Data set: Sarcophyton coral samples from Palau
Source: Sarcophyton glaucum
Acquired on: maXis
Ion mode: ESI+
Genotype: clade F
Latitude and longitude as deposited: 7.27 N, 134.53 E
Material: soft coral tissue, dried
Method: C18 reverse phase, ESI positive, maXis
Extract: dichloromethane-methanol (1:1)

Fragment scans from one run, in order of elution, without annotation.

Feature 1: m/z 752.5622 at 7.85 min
productMz: [104.075, 119.056, 184.051, 196.054, 203.160, 294.302, 307.288, 361.264, 362.267, 392.286, 393.291, 611.543, 612.537, 750.594]
height: [9, 8, 30, 7, 12, 11, 16, 100, 26, 31, 7, 10, 8, 25]

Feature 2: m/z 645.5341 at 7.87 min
productMz: [262.237, 264.254, 265.257, 280.250, 500.480, 502.495, 503.500, 518.488, 519.490, 520.505, 521.510, 522.521, 523.527, 643.435]
height: [17, 72, 20, 37, 35, 100, 36, 34, 12, 100, 33, 78, 18, 61]

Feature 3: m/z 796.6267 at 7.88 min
productMz: [104.076, 132.075, 178.086, 184.052, 185.055, 361.266, 544.364, 796.627]
height: [37, 12, 4, 100, 6, 2, 2, 11]

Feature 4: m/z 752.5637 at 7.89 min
productMz: [104.075, 119.059, 121.072, 133.074, 184.052, 203.160, 269.211, 294.302, 307.286, 361.264, 362.267, 392.284, 611.537, 750.593]
height: [8, 7, 8, 8, 25, 13, 10, 15, 17, 100, 27, 28, 10, 19]

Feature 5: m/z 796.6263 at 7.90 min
productMz: [104.076, 124.971, 132.075, 178.086, 184.052, 185.055, 313.266, 361.265, 472.360, 544.363, 796.628]
height: [34, 3, 14, 4, 100, 7, 2, 2, 3, 3, 6]

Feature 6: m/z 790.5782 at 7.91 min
productMz: [104.076, 146.958, 184.052, 313.264, 492.385, 585.521, 586.524, 607.508, 608.511, 731.503, 732.505, 733.507, 788.610, 790.577]
height: [3, 31, 82, 7, 3, 17, 9, 30, 16, 100, 49, 17, 18, 61]

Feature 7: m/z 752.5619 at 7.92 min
productMz: [104.075, 121.072, 133.074, 184.051, 203.160, 287.223, 294.301, 307.287, 361.263, 362.267, 392.285, 393.285, 611.540, 750.591]
height: [15, 7, 7, 35, 14, 7, 9, 13, 100, 24, 31, 7, 12, 24]

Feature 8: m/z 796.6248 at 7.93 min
productMz: [104.076, 132.074, 178.085, 184.052, 185.055, 313.260, 472.358, 544.364, 796.626]
height: [38, 16, 4, 100, 5, 2, 3, 3, 7]

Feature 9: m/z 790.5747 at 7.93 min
productMz: [86.064, 132.074, 146.956, 184.052, 585.525, 586.526, 607.503, 608.514, 731.504, 732.506, 733.507, 788.490, 788.607, 790.578]
height: [10, 6, 32, 99, 18, 7, 35, 18, 100, 48, 9, 5, 17, 64]

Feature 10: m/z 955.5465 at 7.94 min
productMz: [333.233, 347.085, 517.272, 679.334, 680.336, 681.342, 763.518, 793.496, 794.497, 955.545]
height: [1, 1, 1, 10, 4, 1, 1, 1, 1, 100]

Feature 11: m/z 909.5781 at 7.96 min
productMz: [184.054, 283.008, 390.023, 459.302, 460.304, 652.545, 653.315, 654.323, 655.341, 657.340, 905.527, 906.532, 907.537, 909.572]
height: [9, 4, 3, 6, 3, 3, 5, 3, 7, 3, 55, 100, 44, 26]

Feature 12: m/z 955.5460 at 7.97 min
productMz: [333.230, 347.083, 517.275, 679.331, 680.333, 681.338, 793.491, 794.497, 955.546]
height: [1, 1, 1, 12, 5, 1, 1, 1, 100]

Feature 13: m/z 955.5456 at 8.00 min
productMz: [184.051, 347.086, 518.487, 541.367, 653.314, 654.318, 655.326, 679.332, 680.337, 705.345, 706.341, 793.489, 794.494, 955.546]
height: [1, 1, 1, 1, 7, 3, 1, 1, 1, 2, 1, 1, 1, 100]

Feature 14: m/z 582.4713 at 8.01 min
productMz: [81.035, 84.995, 95.054, 123.090, 137.106, 144.076, 147.091, 157.025, 165.103, 239.219, 257.232, 267.144, 268.147, 582.472]
height: [3, 20, 4, 3, 4, 3, 3, 15, 6, 4, 6, 28, 5, 100]

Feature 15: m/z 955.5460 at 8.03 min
productMz: [133.075, 184.052, 285.207, 331.218, 347.090, 518.497, 541.370, 542.375, 643.436, 653.320, 679.342, 705.352, 763.519, 955.546]
height: [3, 3, 4, 3, 3, 3, 16, 5, 3, 7, 3, 3, 3, 100]

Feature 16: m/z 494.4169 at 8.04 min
productMz: [154.098, 213.103, 214.106, 224.183, 225.186, 278.199, 348.280, 349.286, 366.291, 367.296, 492.445, 494.417]
height: [8, 2, 2, 58, 10, 4, 10, 2, 100, 31, 2, 9]

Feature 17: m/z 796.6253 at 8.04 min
productMz: [86.062, 104.076, 105.080, 132.075, 178.086, 184.052, 185.054, 313.262, 361.264, 472.357, 544.358, 796.622]
height: [4, 56, 3, 25, 6, 100, 7, 4, 3, 2, 3, 9]

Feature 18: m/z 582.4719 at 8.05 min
productMz: [81.036, 84.995, 95.054, 123.088, 137.106, 144.076, 147.091, 157.025, 165.105, 239.220, 257.232, 267.144, 268.146, 582.472]
height: [2, 26, 3, 4, 4, 5, 5, 15, 5, 4, 5, 30, 5, 100]

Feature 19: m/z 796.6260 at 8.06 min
productMz: [86.063, 104.076, 132.075, 178.084, 184.052, 185.055, 313.262, 361.268, 472.362, 796.625]
height: [3, 51, 24, 4, 100, 6, 3, 2, 3, 8]

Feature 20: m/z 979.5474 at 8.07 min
productMz: [184.052, 357.191, 403.257, 458.222, 518.482, 545.386, 677.313, 679.328, 706.355, 818.491, 975.615, 976.712, 977.646, 979.548]
height: [6, 3, 3, 3, 3, 4, 9, 3, 3, 3, 2, 4, 14, 100]

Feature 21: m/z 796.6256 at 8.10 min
productMz: [86.063, 104.076, 105.080, 124.972, 132.075, 178.085, 184.052, 185.054, 313.263, 361.262, 472.360, 544.363, 796.624]
height: [4, 59, 3, 2, 25, 7, 100, 7, 3, 3, 3, 3, 9]

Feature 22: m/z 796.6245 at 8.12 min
productMz: [86.063, 104.076, 105.080, 132.075, 178.085, 184.052, 185.055, 313.261, 361.264, 472.359, 544.360, 796.622]
height: [4, 54, 2, 26, 4, 100, 6, 3, 3, 3, 3, 8]

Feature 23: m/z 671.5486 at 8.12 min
productMz: [245.211, 262.237, 263.240, 308.281, 341.199, 518.493, 528.513, 529.516, 530.526, 546.523, 547.525, 548.537, 668.583, 669.591]
height: [8, 74, 20, 24, 8, 9, 100, 47, 11, 99, 44, 17, 21, 7]

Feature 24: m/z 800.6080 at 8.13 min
productMz: [86.063, 104.076, 105.080, 132.075, 133.077, 178.086, 184.052, 185.055, 472.361, 544.363, 800.608]
height: [1, 18, 1, 9, 1, 2, 9, 1, 1, 1, 100]

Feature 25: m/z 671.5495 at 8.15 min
productMz: [262.237, 263.241, 308.283, 355.215, 518.490, 528.510, 529.514, 530.517, 546.520, 547.527, 548.530, 668.583, 669.431, 669.585]
height: [68, 15, 29, 9, 8, 100, 28, 10, 96, 35, 15, 13, 9, 11]

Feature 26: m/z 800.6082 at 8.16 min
productMz: [86.062, 104.076, 105.079, 132.075, 178.085, 184.052, 185.056, 472.360, 544.361, 797.633, 800.607]
height: [1, 20, 1, 9, 2, 8, 1, 1, 1, 1, 100]

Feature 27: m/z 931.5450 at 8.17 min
productMz: [283.005, 433.328, 612.530, 655.327, 656.334, 679.330, 680.338, 731.500, 769.485, 790.585, 927.713, 928.706, 929.646, 931.546]
height: [2, 2, 3, 4, 3, 9, 2, 2, 4, 2, 3, 4, 2, 100]

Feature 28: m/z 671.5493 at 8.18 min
productMz: [262.237, 263.240, 264.253, 308.283, 528.510, 529.514, 530.520, 546.522, 547.523, 548.532, 653.535, 668.584, 669.427, 669.589]
height: [67, 15, 10, 20, 93, 33, 12, 100, 36, 16, 9, 18, 6, 6]

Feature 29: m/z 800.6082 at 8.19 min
productMz: [86.063, 104.076, 105.080, 132.075, 133.077, 178.085, 184.052, 185.054, 333.231, 361.264, 472.358, 544.364, 797.628, 800.608]
height: [1, 19, 1, 8, 1, 2, 7, 1, 1, 1, 1, 1, 1, 100]

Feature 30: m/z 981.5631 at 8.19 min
productMz: [333.230, 679.332, 680.336, 681.336, 705.350, 706.353, 819.505, 981.561]
height: [1, 7, 2, 1, 3, 1, 1, 100]

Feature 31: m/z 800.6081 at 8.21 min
productMz: [86.063, 104.076, 105.079, 132.075, 133.076, 178.086, 184.052, 185.055, 333.230, 361.268, 472.360, 544.362, 797.623, 800.608]
height: [1, 18, 1, 8, 1, 2, 7, 1, 1, 1, 1, 1, 1, 100]

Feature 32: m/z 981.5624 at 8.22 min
productMz: [184.053, 347.085, 679.334, 680.338, 681.341, 705.347, 706.353, 707.366, 819.505, 839.520, 977.656, 978.643, 979.661, 981.563]
height: [1, 1, 8, 2, 1, 3, 2, 1, 1, 1, 1, 1, 1, 100]

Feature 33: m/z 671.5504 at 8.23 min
productMz: [147.988, 250.165, 262.238, 263.242, 308.283, 528.512, 529.512, 530.523, 546.522, 547.526, 548.535, 668.584, 669.430, 669.582]
height: [10, 7, 75, 11, 27, 98, 41, 11, 100, 51, 16, 18, 7, 13]

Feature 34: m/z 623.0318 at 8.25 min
productMz: [289.929, 331.943, 351.949, 393.963, 413.970, 415.965, 455.982, 457.977, 475.990, 477.985, 540.004, 541.006, 558.016, 623.032]
height: [6, 8, 7, 17, 11, 10, 14, 6, 17, 31, 83, 11, 27, 100]

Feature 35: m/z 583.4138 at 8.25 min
productMz: [84.995, 105.040, 119.054, 133.074, 135.089, 145.076, 147.093, 157.076, 173.109, 197.111, 209.111, 249.148, 261.147, 269.161]
height: [85, 53, 43, 85, 73, 100, 44, 65, 68, 80, 58, 47, 59, 95]

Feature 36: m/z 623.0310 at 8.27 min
productMz: [289.929, 331.943, 351.952, 393.963, 413.969, 415.966, 455.982, 457.976, 475.990, 477.985, 540.004, 541.009, 558.015, 623.032]
height: [4, 7, 6, 13, 9, 9, 16, 5, 16, 30, 81, 9, 23, 100]

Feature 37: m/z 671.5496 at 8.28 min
productMz: [262.237, 263.242, 264.253, 308.283, 355.176, 528.512, 529.515, 530.522, 546.523, 547.526, 548.531, 668.587, 669.431, 669.586]
height: [55, 11, 6, 18, 6, 72, 30, 10, 100, 41, 10, 17, 7, 9]

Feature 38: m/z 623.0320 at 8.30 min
productMz: [289.930, 331.943, 351.952, 393.963, 413.969, 415.966, 455.982, 457.979, 475.991, 477.985, 540.004, 541.008, 558.015, 623.032]
height: [5, 8, 5, 18, 9, 10, 13, 6, 16, 30, 75, 8, 25, 100]

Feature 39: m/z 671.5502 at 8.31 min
productMz: [262.237, 263.241, 308.285, 355.178, 500.479, 528.513, 529.514, 530.522, 546.522, 547.526, 548.532, 611.425, 668.584, 669.588]
height: [62, 11, 15, 7, 7, 84, 34, 12, 100, 38, 17, 7, 18, 12]

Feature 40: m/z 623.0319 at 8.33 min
productMz: [331.943, 351.948, 353.946, 393.964, 413.969, 415.966, 455.983, 457.981, 475.991, 477.986, 540.004, 541.006, 558.016, 623.031]
height: [9, 6, 4, 16, 11, 11, 20, 5, 19, 32, 81, 10, 24, 100]

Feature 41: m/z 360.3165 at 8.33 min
productMz: [95.055, 103.023, 105.039, 106.042, 122.068, 256.250, 257.251, 358.333, 360.315]
height: [3, 4, 100, 9, 17, 5, 2, 2, 30]

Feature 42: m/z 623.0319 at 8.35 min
productMz: [289.929, 331.942, 351.949, 393.962, 413.970, 415.966, 455.983, 457.977, 475.989, 477.985, 540.003, 541.006, 558.015, 623.032]
height: [6, 9, 6, 15, 12, 9, 13, 4, 16, 33, 79, 8, 25, 100]

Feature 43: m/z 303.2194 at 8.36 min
productMz: [93.037, 105.040, 107.055, 119.056, 121.073, 131.058, 133.074, 135.091, 145.074, 147.093, 149.068, 159.094, 163.087, 173.109]
height: [46, 66, 100, 48, 59, 52, 46, 42, 57, 46, 38, 37, 51, 37]

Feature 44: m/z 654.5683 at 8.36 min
productMz: [84.995, 144.076, 237.206, 239.217, 257.233, 275.242, 311.211, 339.179, 339.242, 340.242, 341.196, 355.212, 398.321, 654.569]
height: [11, 2, 2, 3, 3, 2, 6, 2, 9, 2, 2, 2, 3, 100]

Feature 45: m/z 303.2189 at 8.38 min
productMz: [105.039, 107.054, 119.057, 121.072, 131.057, 133.072, 135.091, 145.074, 147.091, 149.072, 157.078, 159.094, 163.089, 173.109]
height: [56, 100, 83, 63, 46, 46, 42, 60, 37, 38, 39, 46, 57, 45]

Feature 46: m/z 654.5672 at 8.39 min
productMz: [84.994, 144.076, 237.204, 239.219, 257.234, 262.237, 311.211, 312.213, 339.181, 339.242, 341.198, 355.179, 532.470, 654.569]
height: [17, 2, 3, 2, 2, 2, 6, 2, 2, 8, 2, 3, 4, 100]

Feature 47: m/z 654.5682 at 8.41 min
productMz: [84.995, 95.052, 144.075, 209.170, 237.204, 311.209, 339.181, 339.244, 341.197, 355.178, 532.475, 616.416, 652.398, 654.567]
height: [16, 2, 4, 3, 3, 5, 3, 15, 3, 4, 2, 2, 3, 100]

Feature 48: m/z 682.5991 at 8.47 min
productMz: [84.995, 144.076, 339.182, 339.243, 367.309, 369.196, 370.197, 387.207, 429.217, 430.225, 621.414, 679.451, 680.581, 682.600]
height: [13, 6, 6, 11, 17, 45, 9, 7, 18, 5, 14, 8, 27, 100]

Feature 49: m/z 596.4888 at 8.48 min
productMz: [84.995, 144.071, 157.023, 161.110, 171.093, 179.121, 264.252, 267.146, 281.161, 593.419, 594.388, 594.419, 594.468, 596.488]
height: [19, 4, 5, 9, 4, 6, 5, 6, 11, 14, 5, 8, 6, 100]

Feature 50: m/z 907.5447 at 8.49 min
productMz: [184.050, 207.979, 313.259, 365.095, 651.300, 652.301, 659.363, 660.365, 661.369, 745.501, 746.493, 768.474, 892.611, 907.545]
height: [2, 1, 1, 1, 4, 2, 9, 3, 1, 2, 1, 1, 1, 100]

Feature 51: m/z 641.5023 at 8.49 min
productMz: [95.053, 260.222, 262.239, 264.254, 280.250, 334.301, 498.462, 499.468, 500.478, 502.494, 516.474, 517.477, 518.488, 520.508]
height: [12, 34, 14, 17, 13, 19, 72, 33, 22, 26, 100, 39, 28, 25]

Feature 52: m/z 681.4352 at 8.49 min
productMz: [84.995, 135.089, 144.078, 255.146, 339.245, 369.195, 370.197, 398.322, 429.217, 678.564, 679.414, 679.454, 679.572, 681.434]
height: [18, 8, 7, 6, 15, 26, 6, 9, 10, 12, 6, 12, 8, 100]

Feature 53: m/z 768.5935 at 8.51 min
productMz: [184.052, 185.055, 491.258, 492.263, 517.273, 768.593]
height: [100, 4, 9, 3, 5, 6]

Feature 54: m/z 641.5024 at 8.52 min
productMz: [109.071, 260.222, 262.239, 264.252, 280.248, 334.299, 498.463, 499.467, 500.480, 502.492, 516.474, 517.479, 518.486, 520.506]
height: [11, 33, 13, 17, 19, 23, 82, 28, 20, 19, 100, 38, 28, 24]

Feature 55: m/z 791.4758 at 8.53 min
productMz: [104.076, 146.956, 184.052, 243.066, 515.259, 516.262, 517.275, 518.275, 519.280, 731.503, 732.500, 788.572, 789.526, 791.474]
height: [2, 2, 31, 2, 14, 4, 14, 5, 1, 7, 2, 2, 2, 100]

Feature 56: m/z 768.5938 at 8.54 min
productMz: [184.052, 185.055, 491.259, 517.274, 768.593]
height: [100, 6, 4, 3, 6]

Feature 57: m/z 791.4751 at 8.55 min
productMz: [146.955, 184.051, 515.257, 516.265, 517.273, 518.277, 585.523, 607.506, 731.500, 732.505, 788.593, 789.529, 789.586, 791.474]
height: [6, 70, 13, 4, 15, 5, 3, 5, 16, 9, 5, 3, 3, 100]

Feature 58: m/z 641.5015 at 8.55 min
productMz: [260.221, 262.238, 264.254, 280.250, 334.300, 339.180, 498.462, 499.465, 500.478, 502.493, 516.474, 517.477, 518.487, 520.505]
height: [30, 33, 30, 25, 24, 15, 89, 26, 46, 36, 100, 34, 39, 40]

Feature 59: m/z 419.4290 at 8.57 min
productMz: [293.282, 294.287, 349.348, 350.351, 351.352, 363.364, 364.366, 419.429]
height: [12, 3, 9, 3, 1, 8, 2, 100]

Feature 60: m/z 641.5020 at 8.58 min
productMz: [260.220, 262.239, 264.255, 280.250, 334.299, 498.461, 499.465, 500.477, 501.484, 502.493, 516.474, 517.480, 518.490, 520.505]
height: [33, 35, 42, 41, 21, 89, 22, 65, 21, 55, 100, 36, 59, 50]

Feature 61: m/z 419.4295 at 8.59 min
productMz: [293.282, 294.285, 349.349, 350.351, 363.365, 364.372, 419.429]
height: [12, 2, 8, 3, 9, 3, 100]

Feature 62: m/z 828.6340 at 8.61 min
productMz: [86.063, 104.076, 132.075, 184.051, 185.056, 224.087, 238.066, 566.547, 640.571, 646.578, 794.614, 810.613, 826.617, 828.640]
height: [4, 16, 9, 91, 8, 3, 3, 6, 3, 2, 3, 3, 9, 100]

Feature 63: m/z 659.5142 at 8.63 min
productMz: [262.238, 263.241, 292.250, 296.245, 356.188, 357.193, 486.464, 498.464, 516.475, 517.479, 518.484, 534.486, 535.488, 536.492]
height: [62, 11, 6, 16, 9, 6, 8, 9, 86, 32, 7, 100, 40, 8]

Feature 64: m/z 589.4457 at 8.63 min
productMz: [169.079, 195.096, 197.075, 213.108, 231.120, 253.141, 279.161, 297.171, 315.184, 316.187, 333.195, 587.233, 587.429, 587.548]
height: [30, 46, 39, 76, 53, 25, 35, 92, 82, 25, 42, 26, 25, 100]

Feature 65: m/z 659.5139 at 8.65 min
productMz: [262.238, 263.241, 296.245, 326.210, 350.296, 356.186, 357.193, 486.462, 498.464, 516.475, 517.477, 534.485, 535.488, 536.492]
height: [74, 15, 19, 7, 7, 15, 7, 7, 7, 90, 33, 100, 37, 8]

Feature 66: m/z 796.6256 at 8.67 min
productMz: [86.063, 104.076, 132.075, 178.085, 184.052, 185.055, 472.362, 477.312, 517.275, 518.278, 544.358, 793.489, 794.493, 796.628]
height: [4, 75, 33, 6, 100, 7, 4, 3, 17, 5, 5, 64, 38, 9]

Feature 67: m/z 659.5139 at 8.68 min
productMz: [245.211, 262.238, 263.241, 292.250, 296.246, 350.297, 356.186, 486.466, 498.463, 516.474, 517.479, 534.485, 535.489, 536.492]
height: [6, 80, 20, 7, 20, 8, 10, 9, 8, 89, 32, 100, 41, 7]

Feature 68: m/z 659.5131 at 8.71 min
productMz: [262.238, 263.242, 292.249, 296.245, 350.296, 486.465, 498.463, 516.475, 517.478, 518.481, 534.485, 535.489, 536.493, 657.435]
height: [71, 15, 5, 19, 7, 7, 7, 83, 32, 5, 100, 40, 8, 21]

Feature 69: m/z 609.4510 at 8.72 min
productMz: [84.995, 107.054, 121.074, 149.107, 159.091, 161.110, 175.125, 257.173, 295.175, 333.235, 354.254, 355.173, 607.400, 609.443]
height: [45, 31, 32, 54, 35, 52, 32, 36, 35, 40, 32, 41, 47, 100]

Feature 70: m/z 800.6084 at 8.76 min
productMz: [104.076, 105.080, 132.075, 178.085, 184.052, 185.055, 413.261, 472.357, 544.361, 797.626, 800.607]
height: [15, 1, 6, 2, 5, 1, 1, 1, 1, 1, 100]

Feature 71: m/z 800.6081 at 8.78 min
productMz: [86.063, 104.076, 105.079, 132.075, 133.077, 178.085, 184.052, 185.055, 472.360, 544.361, 800.608]
height: [1, 19, 1, 9, 1, 2, 6, 1, 1, 1, 100]

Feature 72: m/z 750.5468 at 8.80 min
productMz: [184.052, 201.143, 294.302, 307.288, 330.265, 359.248, 360.252, 361.265, 362.266, 392.285, 393.286, 613.556, 614.556, 747.616]
height: [74, 10, 17, 23, 12, 100, 27, 59, 11, 36, 13, 82, 16, 13]

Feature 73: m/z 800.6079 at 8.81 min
productMz: [104.076, 105.079, 132.075, 133.078, 178.085, 184.052, 185.056, 472.359, 544.361, 797.624, 798.540, 800.608]
height: [18, 1, 9, 1, 2, 7, 1, 1, 1, 1, 1, 100]

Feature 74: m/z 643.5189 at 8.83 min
productMz: [262.238, 263.240, 264.253, 280.249, 387.172, 500.478, 501.483, 502.493, 518.491, 519.495, 520.505, 522.521, 641.423, 643.519]
height: [63, 13, 25, 28, 9, 94, 39, 29, 100, 38, 38, 10, 10, 14]

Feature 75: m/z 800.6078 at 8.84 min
productMz: [86.063, 104.076, 105.079, 132.075, 133.077, 178.086, 184.052, 185.054, 472.360, 544.362, 797.627, 800.608]
height: [1, 18, 1, 8, 1, 2, 6, 1, 1, 1, 1, 100]

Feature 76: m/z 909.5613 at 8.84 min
productMz: [184.051, 207.978, 313.262, 653.319, 654.318, 659.364, 660.370, 661.370, 738.537, 747.505, 909.561]
height: [1, 1, 1, 3, 1, 7, 2, 1, 1, 1, 100]

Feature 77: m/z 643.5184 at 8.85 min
productMz: [262.237, 263.242, 264.253, 280.250, 500.479, 501.482, 502.492, 503.499, 518.490, 519.492, 520.503, 522.520, 640.518, 641.431]
height: [69, 16, 21, 30, 99, 40, 25, 8, 100, 39, 30, 7, 7, 10]

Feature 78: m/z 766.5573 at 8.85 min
productMz: [184.052, 185.055, 265.237, 339.279, 625.520, 626.524, 627.527]
height: [100, 5, 2, 5, 26, 14, 3]

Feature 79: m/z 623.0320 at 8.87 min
productMz: [331.942, 351.950, 353.949, 393.963, 413.971, 415.965, 455.982, 475.988, 477.985, 540.004, 541.009, 558.013, 623.032]
height: [8, 5, 4, 15, 11, 10, 13, 17, 29, 80, 7, 26, 100]

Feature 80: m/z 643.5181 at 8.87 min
productMz: [245.209, 262.238, 263.241, 264.251, 280.250, 281.253, 500.479, 501.482, 502.490, 518.490, 519.493, 520.502, 625.508, 643.517]
height: [4, 63, 13, 8, 23, 5, 96, 38, 12, 100, 38, 15, 4, 5]

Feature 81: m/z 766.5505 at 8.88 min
productMz: [184.052, 185.055, 265.237, 339.278, 625.519, 626.523, 627.524]
height: [100, 5, 4, 6, 34, 15, 3]

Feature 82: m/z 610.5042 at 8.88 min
productMz: [84.995, 95.054, 109.071, 151.124, 165.143, 175.128, 193.138, 239.223, 257.232, 295.177, 296.181, 355.179, 357.194, 610.504]
height: [16, 6, 4, 8, 5, 4, 17, 4, 8, 38, 8, 4, 8, 100]

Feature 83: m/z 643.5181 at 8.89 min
productMz: [245.210, 262.238, 263.241, 264.249, 280.249, 281.254, 334.300, 500.479, 501.483, 502.488, 518.490, 519.493, 520.499, 625.506]
height: [4, 62, 13, 3, 23, 5, 4, 91, 35, 9, 100, 37, 9, 5]

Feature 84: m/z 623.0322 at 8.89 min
productMz: [289.930, 331.943, 351.950, 393.963, 413.970, 415.966, 455.982, 457.978, 475.989, 477.985, 540.003, 541.006, 558.014, 623.031]
height: [5, 9, 7, 17, 13, 13, 16, 6, 21, 33, 88, 9, 26, 100]

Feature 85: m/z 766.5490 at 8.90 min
productMz: [124.971, 184.052, 185.055, 265.237, 339.280, 493.274, 517.273, 625.519, 626.523, 627.528]
height: [2, 100, 5, 4, 7, 3, 2, 34, 16, 4]

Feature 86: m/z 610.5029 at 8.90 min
productMz: [84.994, 95.053, 109.071, 151.122, 157.024, 165.142, 175.126, 193.137, 239.219, 257.233, 295.177, 296.180, 357.193, 610.504]
height: [16, 4, 5, 5, 4, 5, 4, 15, 5, 6, 56, 9, 6, 100]

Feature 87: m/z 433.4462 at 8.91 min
productMz: [293.282, 294.284, 363.365, 364.369, 433.445]
height: [7, 2, 16, 3, 100]

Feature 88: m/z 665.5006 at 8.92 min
productMz: [129.976, 147.988, 329.103, 357.099, 389.126, 538.517, 539.518, 540.474, 541.475, 542.479, 558.485, 559.487, 560.490, 665.500]
height: [18, 95, 9, 8, 7, 21, 6, 91, 33, 7, 91, 34, 9, 100]

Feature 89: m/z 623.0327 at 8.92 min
productMz: [262.238, 289.929, 331.944, 351.950, 393.963, 413.970, 415.965, 455.981, 475.989, 477.984, 540.004, 541.008, 558.014, 623.031]
height: [12, 4, 8, 4, 15, 11, 8, 12, 14, 30, 72, 10, 22, 100]

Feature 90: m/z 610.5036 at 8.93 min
productMz: [84.995, 95.054, 109.070, 151.125, 157.025, 165.140, 175.127, 193.138, 257.231, 267.143, 295.177, 296.181, 357.196, 610.504]
height: [16, 5, 6, 4, 6, 4, 3, 16, 6, 7, 42, 9, 4, 100]

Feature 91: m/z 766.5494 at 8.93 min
productMz: [184.052, 185.054, 211.899, 213.914, 265.238, 321.304, 339.278, 507.165, 625.520, 626.522, 627.529, 729.407]
height: [100, 6, 2, 2, 3, 2, 7, 5, 31, 15, 4, 2]
